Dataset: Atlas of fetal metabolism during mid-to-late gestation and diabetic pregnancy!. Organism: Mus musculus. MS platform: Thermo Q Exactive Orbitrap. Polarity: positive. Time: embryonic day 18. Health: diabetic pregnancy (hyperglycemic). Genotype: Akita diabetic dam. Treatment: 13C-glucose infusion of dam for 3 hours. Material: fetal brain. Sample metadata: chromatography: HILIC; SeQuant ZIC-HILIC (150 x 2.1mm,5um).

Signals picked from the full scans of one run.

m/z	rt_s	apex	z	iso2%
197.016	1001	6.7e4	-	-
212.012	1001	3.8e4	-	-
251.977	1001	1.8e4	-	-
199.979	1001	7.1e3	-	-
212.179	1004	2.4e4	-	-
274.943	1004	1.4e4	-	-
245.019	1004	8.7e3	-	-
384.220	1004	5.9e3	-	-
138.055	1004	4.5e3	-	-
156.002	1007	7.9e3	-	-
325.959	1007	7.2e3	-	-
437.897	1007	5.5e3	-	-
233.967	1011	1.2e4	-	-
447.345	1011	5.1e3	-	-
351.936	1014	2.3e4	-	-
212.067	1014	1.1e4	-	-
260.997	1014	7.1e3	-	-
282.972	1014	6.3e3	-	-
127.075	1014	6.1e3	-	-
232.117	1014	5.3e3	-	-
212.176	1018	4.1e4	-	-
174.000	1018	1.6e4	-	-
269.003	1018	9.5e3	-	-
359.921	1018	9.0e3	-	-
450.009	1018	6.8e3	-	-
159.101	1018	5.1e3	-	-
177.148	1018	4.6e3	-	-
154.086	1018	4.5e3	-	-
212.074	1021	1.8e4	-	-
418.892	1021	1.6e4	-	-
144.043	1021	6.6e3	-	-
118.120	1021	5.1e3	-	-
199.995	1025	2.0e4	-	-
216.047	1025	5.5e3	-	-
160.108	1025	4.4e3	-	-
273.959	1028	4.3e4	-	-
374.902	1028	1.9e4	-	-
173.016	1028	1.6e4	-	-
118.050	1028	6.2e3	-	-
118.073	1028	5.2e3	-	-
198.097	1028	5.1e3	-	-
100.039	1028	5.0e3	-	-
130.065	1028	4.6e3	-	-
213.123	1028	4.2e3	-	-
212.120	1032	1.1e4	-	-
121.973	1032	6.9e3	-	-
222.946	1032	6.9e3	-	-
219.989	1032	6.2e3	-	-
161.050	1032	4.7e3	-	-
178.903	1032	4.5e3	-	-
227.163	1032	4.4e3	-	-
259.962	1035	6.0e3	-	-
128.082	1035	5.0e3	-	-
255.231	1035	4.4e3	-	-
170.154	1039	5.5e3	-	-
212.069	1042	8.2e3	-	-
356.005	1042	8.0e3	-	-
331.001	1042	5.5e3	-	-
226.107	1042	4.9e3	-	-
88.058	1042	4.9e3	-	-
212.129	1045	4.3e4	-	-
178.968	1045	1.1e4	-	-
96.958	1045	1.1e4	-	-
321.912	1045	5.6e3	-	-
186.185	1045	4.1e3	-	-
120.972	1049	5.6e4	-	-
219.982	1049	3.6e4	-	-
198.961	1049	1.3e4	-	-
215.076	1049	8.4e3	-	-
384.904	1049	8.3e3	-	-
102.013	1049	6.2e3	-	-
180.904	1049	4.7e3	-	-
195.982	1052	2.8e4	-	-
215.973	1052	1.2e4	-	-
196.117	1052	6.4e3	-	-
314.048	1052	5.8e3	-	-
224.941	1052	5.3e3	-	-
162.929	1056	3.5e4	-	-
203.955	1056	3.2e4	-	-
218.895	1056	9.9e3	-	-
244.902	1056	7.3e3	-	-
278.927	1056	6.7e3	-	-
212.011	1060	2.9e4	-	-
120.024	1060	1.1e4	-	-
196.966	1060	9.6e3	-	-
260.911	1060	8.0e3	-	-
380.020	1060	6.4e3	-	-
294.055	1060	5.8e3	-	-
177.148	1060	4.4e3	-	-
296.925	1063	2.6e4	-	-
136.949	1063	2.0e4	-	-
126.052	1063	1.5e4	-	-
422.863	1063	1.0e4	-	-
161.998	1063	8.1e3	-	-
122.970	1063	7.5e3	-	-
378.873	1063	7.2e3	-	-
277.094	1063	5.1e3	-	-
95.040	1063	4.8e3	-	-
125.096	1063	4.8e3	-	-
212.014	1066	3.7e4	-	-
340.914	1066	1.9e4	-	-
212.114	1066	1.8e4	-	-
362.896	1066	1.7e4	-	-
406.886	1066	1.4e4	-	-
202.917	1066	7.4e3	-	-
232.190	1066	6.2e3	-	-
284.926	1066	6.0e3	-	-
300.909	1066	5.4e3	-	-
462.856	1066	5.0e3	-	-
258.928	1066	5.0e3	-	-
214.939	1066	4.7e3	-	-
310.912	1066	4.4e3	-	-
234.089	1066	3.9e3	-	-
256.058	1070	4.4e4	-	-
218.948	1070	3.4e4	-	-
212.053	1070	1.5e4	-	-
306.927	1070	9.4e3	-	-
298.921	1070	8.3e3	-	-
524.855	1070	5.5e3	-	-
240.170	1070	5.5e3	-	-
186.944	1073	1.1e5	1	15
202.921	1073	8.0e4	-	-
164.930	1073	4.2e4	-	-
296.050	1073	2.1e4	-	-
262.937	1073	1.3e4	-	-
328.909	1073	1.1e4	-	-
264.933	1073	1.1e4	-	-
450.849	1073	6.5e3	-	-
146.925	1073	5.3e3	-	-
304.925	1073	4.8e3	-	-
116.107	1073	4.6e3	-	-
226.936	1077	9.0e4	1	13
140.971	1077	6.3e4	-	-
228.950	1077	2.0e4	-	-
362.022	1077	1.9e4	-	-
340.040	1077	1.5e4	-	-
212.133	1077	1.4e4	-	-
284.919	1077	1.1e4	-	-
280.911	1077	9.0e3	-	-
204.922	1077	9.0e3	-	-
162.045	1077	7.2e3	-	-
384.878	1077	6.4e3	-	-
188.027	1077	6.2e3	-	-
528.828	1077	5.1e3	-	-
139.029	1077	5.0e3	-	-
292.907	1080	6.3e4	1	12
484.894	1080	5.4e4	-	-
268.892	1080	4.8e4	-	-
206.943	1080	4.5e4	-	-
180.964	1080	3.6e4	-	-
308.885	1080	2.9e4	-	-
250.932	1080	2.7e4	-	-
374.856	1080	2.2e4	-	-
226.904	1080	1.9e4	-	-
186.911	1080	1.7e4	-	-
184.961	1080	1.5e4	-	-
402.014	1080	1.3e4	-	-
266.896	1080	1.3e4	-	-
424.022	1080	9.8e3	-	-
306.901	1080	8.6e3	-	-
360.876	1080	6.1e3	-	-
358.879	1084	4.3e4	-	-
398.871	1084	2.9e4	-	-
464.843	1084	2.6e4	-	-
312.906	1084	2.6e4	-	-
356.896	1084	2.2e4	-	-
530.813	1084	1.7e4	-	-
414.848	1084	1.4e4	-	-
286.927	1084	1.3e4	-	-
636.778	1084	1.2e4	-	-
546.791	1084	9.0e3	-	-
480.819	1084	6.9e3	-	-
158.165	1087	1.6e5	1	-
378.878	1087	2.1e4	-	-
444.849	1087	1.3e4	-	-
570.807	1087	1.2e4	-	-
440.877	1087	7.9e3	-	-
506.850	1087	7.7e3	-	-
174.148	1087	6.8e3	-	-
615.796	1091	6.6e3	-	-
380.873	1094	7.8e4	-	-
694.845	1094	5.5e4	-	-
676.809	1094	4.2e4	-	-
621.854	1094	3.9e4	-	-
508.845	1094	3.4e4	-	-
601.845	1094	2.7e4	-	-
579.863	1094	2.0e4	-	-
358.891	1094	1.5e4	-	-
760.791	1094	1.4e4	-	-
72.081	1094	1.3e4	-	-
612.835	1094	1.3e4	-	-
581.835	1094	9.7e3	-	-
381.903	1094	8.4e3	-	-
168.043	1094	8.3e3	-	-
517.863	1094	7.8e3	-	-
137.024	1094	5.3e3	-	-
632.845	1098	1.1e5	1	-
716.827	1098	1.1e5	1	-
800.809	1098	9.1e4	1	-
570.845	1098	7.4e4	-	-
89.108	1098	5.0e4	-	-
758.818	1098	4.9e4	-	-
705.836	1098	3.9e4	-	-
842.801	1098	3.7e4	-	-
727.818	1098	3.6e4	-	-
643.836	1098	3.5e4	-	-
769.809	1098	3.4e4	-	-
442.899	1098	3.4e4	-	-
747.827	1098	3.1e4	-	-
685.827	1098	3.0e4	-	-
926.783	1098	2.9e4	-	-
906.773	1098	2.9e4	-	-
853.791	1098	2.7e4	-	-
895.782	1098	2.6e4	-	-
789.818	1098	2.6e4	-	-
486.837	1098	2.5e4	-	-
811.800	1098	2.5e4	-	-
937.774	1098	2.5e4	-	-
698.791	1098	2.4e4	-	-
614.810	1098	2.3e4	-	-
979.765	1098	1.8e4	-	-
559.854	1098	1.6e4	-	-
873.801	1098	1.5e4	-	-
915.792	1098	1.5e4	-	-
405.198	1098	1.4e4	-	-
675.338	1098	1.2e4	-	-
948.763	1098	1.2e4	-	-
833.781	1098	1.2e4	-	-
928.755	1098	1.1e4	-	-
759.320	1098	1.1e4	-	-
528.854	1098	1.1e4	-	-
801.311	1098	1.0e4	2	-
843.302	1098	9.9e3	-	-
707.808	1098	9.0e3	-	-
875.773	1098	8.8e3	-	-
885.293	1098	8.8e3	2	-
633.346	1098	8.7e3	-	-
927.284	1098	8.3e3	-	-
804.753	1098	8.1e3	-	-
664.346	1098	7.8e3	-	-
854.291	1098	7.2e3	-	-
812.302	1098	6.7e3	-	-
167.046	1098	5.6e3	-	-
340.881	1101	1.5e5	-	-
526.881	1101	1.4e5	1	6
402.881	1101	1.1e5	-	-
548.863	1101	1.0e5	-	-
486.863	1101	1.0e5	1	-
424.863	1101	8.2e4	-	-
884.792	1101	7.3e4	1	-
464.881	1101	6.9e4	-	-
654.827	1101	6.6e4	-	-
446.845	1101	6.6e4	-	-
252.927	1101	6.4e4	-	-
610.863	1101	6.1e4	-	-
674.836	1101	5.3e4	-	-
738.809	1101	4.3e4	-	-
968.774	1101	4.0e4	-	-
663.845	1101	4.0e4	-	-
822.791	1101	3.6e4	-	-
778.827	1101	3.5e4	-	-
592.827	1101	3.4e4	-	-
261.120	1101	3.4e4	-	-
590.854	1101	3.1e4	-	-
212.033	1101	3.0e4	-	-
552.809	1101	2.7e4	-	-
530.829	1101	2.1e4	-	-
216.066	1101	2.1e4	-	-
696.818	1101	1.8e4	-	-
166.974	1101	1.7e4	-	-
831.809	1101	1.7e4	-	-
862.810	1101	1.6e4	-	-
128.958	1101	1.6e4	-	-
946.793	1101	1.5e4	-	-
636.790	1101	1.4e4	-	-
257.099	1101	1.4e4	-	-
665.817	1101	1.3e4	-	-
782.773	1101	1.3e4	-	-
128.948	1101	1.3e4	-	-
128.949	1101	1.3e4	-	-
717.329	1101	1.2e4	2	-
990.756	1101	1.1e4	-	-
623.826	1101	1.1e4	-	-
706.337	1101	1.0e4	-	-
749.799	1101	1.0e4	-	-
168.940	1101	9.9e3	-	-
168.938	1101	9.7e3	-	-
720.773	1101	9.5e3	-	-
128.947	1101	8.4e3	-	-
539.844	1101	7.9e3	-	-
917.765	1101	7.5e3	-	-
104.008	1101	7.2e3	-	-
190.143	1101	7.2e3	-	-
168.970	1101	6.8e3	-	-
622.356	1101	6.5e3	-	-
108.081	1101	6.1e3	-	-
790.320	1101	5.7e3	-	-
147.168	1101	5.5e3	-	-
106.972	1104	2.0e5	-	-
380.899	1104	1.8e5	-	-
274.935	1104	1.6e5	-	-
358.917	1104	1.1e5	-	-
212.935	1104	6.5e4	-	-
208.938	1104	3.4e4	-	-
105.042	1104	2.8e4	-	-
147.998	1104	1.8e4	-	-
780.799	1104	1.5e4	-	-
864.782	1104	1.3e4	-	-
165.012	1104	1.0e4	-	-
562.815	1104	7.4e3	-	-
149.059	1104	6.7e3	-	-
81.017	1104	6.2e3	-	-
219.098	1104	6.0e3	-	-
220.177	1104	5.5e3	-	-
142.005	1108	3.0e4	-	-
766.804	1108	1.6e4	-	-
128.969	1108	1.6e4	-	-
819.787	1108	1.5e4	-	-
808.795	1108	1.5e4	-	-
892.777	1108	1.2e4	-	-
143.984	1108	1.1e4	-	-
212.073	1108	1.1e4	-	-
187.132	1108	6.6e3	-	-
648.819	1111	3.1e4	-	-
732.801	1111	3.1e4	-	-
816.783	1111	2.6e4	-	-
670.801	1111	2.1e4	-	-
129.127	1111	1.6e4	-	-
128.992	1111	1.5e4	-	-
671.831	1111	1.1e4	-	-
250.891	1115	1.5e5	-	-
312.891	1115	8.0e4	-	-
290.883	1115	7.5e4	-	-
334.873	1115	7.0e4	-	-
396.873	1115	4.8e4	-	-
356.854	1115	4.3e4	-	-
542.855	1115	4.3e4	-	-
564.837	1115	2.9e4	-	-
290.909	1115	2.8e4	-	-
418.855	1115	2.6e4	-	-
396.847	1115	2.4e4	-	-
502.837	1115	2.4e4	-	-
374.891	1115	2.3e4	-	-
186.918	1115	2.2e4	-	-
480.855	1115	2.0e4	-	-
626.837	1115	1.6e4	-	-
268.901	1115	1.5e4	-	-
84.912	1115	1.2e4	-	-
350.847	1118	5.3e4	-	-
306.857	1118	5.1e4	-	-
558.829	1118	3.7e4	-	-
412.847	1118	3.2e4	-	-
228.909	1118	2.9e4	-	-
212.177	1118	2.9e4	-	-
372.828	1118	2.3e4	-	-
224.912	1118	1.5e4	-	-
266.865	1122	1.3e5	-	-
328.865	1122	6.7e4	-	-
366.820	1122	4.2e4	-	-
428.821	1122	3.5e4	-	-
574.803	1122	3.2e4	-	-
612.758	1122	2.9e4	-	-
212.010	1122	2.0e4	-	-
268.863	1122	1.7e4	-	-
390.865	1122	1.4e4	-	-
144.921	1122	8.9e3	-	-
344.839	1125	8.0e4	-	-
202.891	1125	4.4e4	-	-
306.883	1125	4.3e4	-	-
590.777	1125	4.0e4	-	-
322.831	1125	3.7e4	-	-
244.883	1125	3.6e4	-	-
628.732	1125	3.0e4	-	-
728.688	1125	2.8e4	-	-
506.795	1125	2.5e4	-	-
406.839	1125	2.3e4	-	-
272.032	1125	2.0e4	-	-
346.836	1125	1.9e4	-	-
690.732	1125	1.4e4	-	-
384.792	1125	1.3e4	-	-
228.006	1125	9.9e3	-	-
178.902	1125	8.0e3	-	-
282.838	1129	1.4e5	-	-
122.945	1129	1.3e5	-	-
606.751	1129	4.7e4	-	-
444.794	1129	4.7e4	-	-
644.706	1129	4.2e4	1	37
382.794	1129	4.2e4	-	-
80.954	1129	3.7e4	-	-
338.805	1129	3.2e4	-	-
284.837	1129	3.1e4	-	-
544.751	1129	2.3e4	-	-
608.749	1129	2.0e4	-	-
706.706	1129	1.6e4	-	-
160.877	1129	1.6e4	-	-
446.793	1129	1.5e4	-	-
806.662	1129	1.5e4	-	-
157.979	1129	1.1e4	-	-
136.946	1129	9.7e3	-	-
124.943	1129	8.9e3	-	-
